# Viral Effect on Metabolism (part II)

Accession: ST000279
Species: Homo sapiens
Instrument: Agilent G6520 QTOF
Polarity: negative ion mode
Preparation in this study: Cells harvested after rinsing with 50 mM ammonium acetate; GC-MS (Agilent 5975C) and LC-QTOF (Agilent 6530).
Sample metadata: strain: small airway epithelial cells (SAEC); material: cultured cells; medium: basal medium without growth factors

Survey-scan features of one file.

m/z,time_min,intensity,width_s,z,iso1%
562.917,8.36,1.4e3,26,-,-
599.077,8.38,1.7e3,35,-,-
394.864,8.38,1.4e3,25,-,-
156.067,8.38,1.1e3,36,-,-
560.920,8.38,1.1e3,23,-,-
716.989,8.39,1.2e3,20,-,-
655.038,8.41,2.2e3,22,1,30
272.085,8.41,1.9e3,43,-,-
881.026,8.41,1.7e3,166,-,-
206.020,8.41,1.7e3,41,-,-
323.107,8.41,1.6e3,31,-,-
433.023,8.41,1.3e3,28,-,-
883.026,8.41,1.1e3,24,-,-
380.071,8.43,2.3e3,25,1,25
438.030,8.43,1.6e3,24,-,-
770.957,8.43,1.1e3,17,-,-
134.896,8.44,2.4e3,94,-,-
337.232,8.44,1.7e3,9,-,-
269.979,8.44,1.7e3,31,-,-
393.053,8.44,1.5e3,51,-,-
380.972,8.44,1.3e3,22,-,-
440.043,8.44,1.2e3,14,-,-
883.038,8.44,1.1e3,10,-,-
263.041,8.46,2.4e3,16,-,-
712.996,8.46,1.7e3,17,-,-
772.953,8.46,1.6e3,21,-,-
288.984,8.46,1.5e3,17,-,-
774.949,8.46,1.2e3,20,-,-
382.085,8.46,1.1e3,12,-,-
376.895,8.48,3.8e3,23,-,-
490.982,8.48,2.1e3,26,-,-
714.993,8.48,2.1e3,20,-,-
606.898,8.48,2.0e3,20,-,-
270.976,8.48,1.6e3,41,-,-
602.904,8.48,1.5e3,19,-,-
438.847,8.48,1.5e3,21,-,-
434.854,8.48,1.3e3,21,-,-
357.068,8.48,1.2e3,7,-,-
270.798,8.48,1.2e3,30,-,-
604.900,8.49,2.7e3,18,-,-
380.891,8.49,2.4e3,21,-,-
322.935,8.49,2.1e3,29,-,-
189.039,8.49,1.7e3,6,-,-
316.064,8.49,1.2e3,34,-,-
489.987,8.49,1.1e3,13,-,-
497.993,8.49,1.1e3,20,-,-
315.033,8.49,1.1e3,15,-,-
941.004,8.51,1.4e3,24,-,-
662.859,8.53,1.3e3,17,-,-
127.155,8.53,1.2e3,8,-,-
444.986,8.53,1.1e3,6,-,-
345.089,8.54,2.0e3,92,-,-
284.957,8.54,1.2e3,25,-,-
747.066,8.56,1.8e3,14,1,31
199.804,8.56,1.4e3,34,-,-
274.051,8.58,3.2e3,66,-,-
436.851,8.58,2.3e3,19,-,-
405.069,8.58,1.9e3,61,-,-
631.151,8.58,1.7e3,15,1,34
691.106,8.58,1.6e3,14,-,-
282.961,8.58,1.4e3,17,-,-
266.803,8.58,1.3e3,24,-,-
180.997,8.59,2.2e3,32,-,-
749.063,8.59,2.0e3,12,-,-
689.107,8.59,2.0e3,14,-,-
268.800,8.59,1.8e3,26,-,-
226.998,8.59,1.6e3,21,-,-
866.994,8.59,1.5e3,25,-,-
189.035,8.59,1.4e3,12,-,-
864.983,8.59,1.3e3,8,-,-
535.168,8.59,1.2e3,54,-,-
380.975,8.59,1.2e3,52,-,-
115.022,8.61,3.8e3,45,-,-
638.971,8.61,3.6e3,15,-,-
419.085,8.61,2.4e3,65,-,-
640.969,8.61,1.9e3,16,-,-
573.190,8.61,1.3e3,16,-,-
479.073,8.61,1.2e3,14,-,-
805.023,8.61,1.1e3,15,-,-
583.010,8.63,1.7e3,16,-,-
486.896,8.63,1.1e3,21,-,-
723.180,8.64,3.9e3,16,-,-
841.095,8.64,2.3e3,16,1,33
636.975,8.64,2.3e3,17,-,-
694.945,8.64,1.7e3,15,-,-
289.069,8.64,1.4e3,14,-,-
698.929,8.64,1.3e3,14,-,-
594.974,8.64,1.3e3,17,-,-
271.993,8.64,1.2e3,6,-,-
958.997,8.64,1.1e3,25,-,-
781.139,8.66,3.1e3,15,1,36
725.177,8.66,1.8e3,16,-,-
532.071,8.66,1.2e3,6,-,-
956.979,8.68,2.2e3,86,-,-
525.052,8.68,1.9e3,14,-,-
427.123,8.68,1.6e3,23,-,-
897.057,8.68,1.2e3,13,-,-
308.085,8.68,1.1e3,25,-,-
269.245,8.68,1.1e3,8,-,-
901.050,8.68,1.1e3,16,-,-
406.143,8.69,2.5e3,21,-,-
696.931,8.69,1.9e3,17,-,-
899.054,8.69,1.7e3,15,-,-
270.975,8.69,1.4e3,14,-,-
1041.219,8.69,1.3e3,14,-,-
724.183,8.69,1.2e3,19,-,-
250.040,8.69,1.1e3,32,-,-
263.052,8.71,2.4e3,48,-,-
248.043,8.71,2.3e3,77,-,-
839.097,8.71,2.1e3,17,1,40
983.257,8.71,1.4e3,22,-,-
276.051,8.71,1.4e3,32,-,-
383.158,8.71,1.1e3,16,-,-
407.141,8.73,1.4e3,15,-,-
532.065,8.73,1.1e3,17,-,-
485.082,8.74,1.2e3,22,-,-
311.168,8.74,1.1e3,68,-,-
388.128,8.76,1.3e3,33,-,-
289.072,8.76,1.2e3,10,-,-
262.066,8.76,1.1e3,7,-,-
269.246,8.79,1.2e3,61,-,-
474.113,8.81,1.5e3,20,-,-
189.040,8.81,1.4e3,6,-,-
637.064,8.83,1.1e3,8,-,-
631.059,8.84,1.7e3,85,-,-
365.264,8.86,1.3e3,56,-,-
235.075,8.88,2.0e3,11,-,-
833.183,8.88,1.1e3,29,-,-
474.925,8.89,1.1e3,10,-,-
241.091,8.91,1.7e3,35,-,-
520.158,8.91,1.4e3,6,-,-
891.141,8.91,1.2e3,82,-,-
997.351,8.93,1.1e3,28,-,-
319.251,8.93,1.1e3,14,-,-
761.249,8.94,1.1e3,32,-,-
364.115,8.96,1.9e3,38,-,-
514.147,8.96,1.3e3,29,-,-
431.114,8.96,1.1e3,10,-,-
253.071,8.98,1.8e3,9,-,-
573.100,8.98,1.3e3,37,-,-
831.183,8.99,1.9e3,84,1,36
1021.334,8.99,1.1e3,28,-,-
819.207,9.01,2.7e3,83,-,-
889.141,9.01,1.2e3,40,-,-
515.147,9.01,1.1e3,15,-,-
674.221,9.03,3.0e3,50,-,-
235.074,9.03,2.5e3,14,-,-
189.034,9.03,1.2e3,15,-,-
181.003,9.06,2.5e3,44,-,-
152.938,9.06,1.2e3,101,-,-
214.037,9.08,2.4e3,11,-,-
161.995,9.08,1.7e3,28,-,-
687.020,9.08,1.2e3,58,-,-
325.185,9.09,1.2e3,64,-,-
571.101,9.13,2.4e3,90,-,-
415.145,9.13,2.1e3,39,-,-
423.080,9.13,1.8e3,56,-,-
233.001,9.14,1.2e3,24,-,-
732.181,9.16,1.8e3,43,-,-
908.055,9.16,1.4e3,92,-,-
416.139,9.16,1.1e3,52,-,-
792.141,9.18,1.4e3,30,-,-
394.158,9.18,1.2e3,53,-,-
997.022,9.18,1.2e3,27,-,-
209.075,9.19,2.0e3,20,-,-
530.060,9.21,2.3e3,45,-,-
474.108,9.23,1.7e3,26,-,-
532.060,9.23,1.6e3,44,-,-
588.020,9.23,1.1e3,33,-,-
675.221,9.24,1.4e3,46,-,-
437.003,9.26,1.3e3,25,-,-
137.035,9.28,2.2e3,37,-,-
579.164,9.28,1.9e3,21,-,-
236.066,9.29,2.0e3,59,-,-
790.143,9.29,1.5e3,48,-,-
186.112,9.29,1.3e3,12,-,-
734.187,9.29,1.1e3,50,-,-
322.084,9.29,1.1e3,10,-,-
189.005,9.33,1.6e3,21,-,-
221.013,9.34,1.5e3,24,-,-
637.127,9.34,1.1e3,12,-,-
269.979,9.36,1.4e3,35,-,-
494.965,9.36,1.3e3,29,-,-
189.041,9.36,1.2e3,8,-,-
492.907,9.38,1.6e3,34,-,-
187.993,9.38,1.1e3,12,-,-
391.126,9.39,1.3e3,49,-,-
269.983,9.39,1.1e3,9,-,-
214.041,9.41,3.2e3,9,-,-
113.035,9.41,1.8e3,43,-,-
322.080,9.41,1.2e3,34,-,-
114.023,9.43,1.5e3,65,-,-
426.940,9.43,1.2e3,85,-,-
195.810,9.44,2.2e3,103,-,-
255.107,9.44,1.3e3,22,-,-
693.026,9.44,1.3e3,48,-,-
706.990,9.44,1.1e3,24,-,-
134.900,9.46,1.4e3,6,-,-
437.007,9.46,1.3e3,13,-,-
205.014,9.46,1.2e3,7,-,-
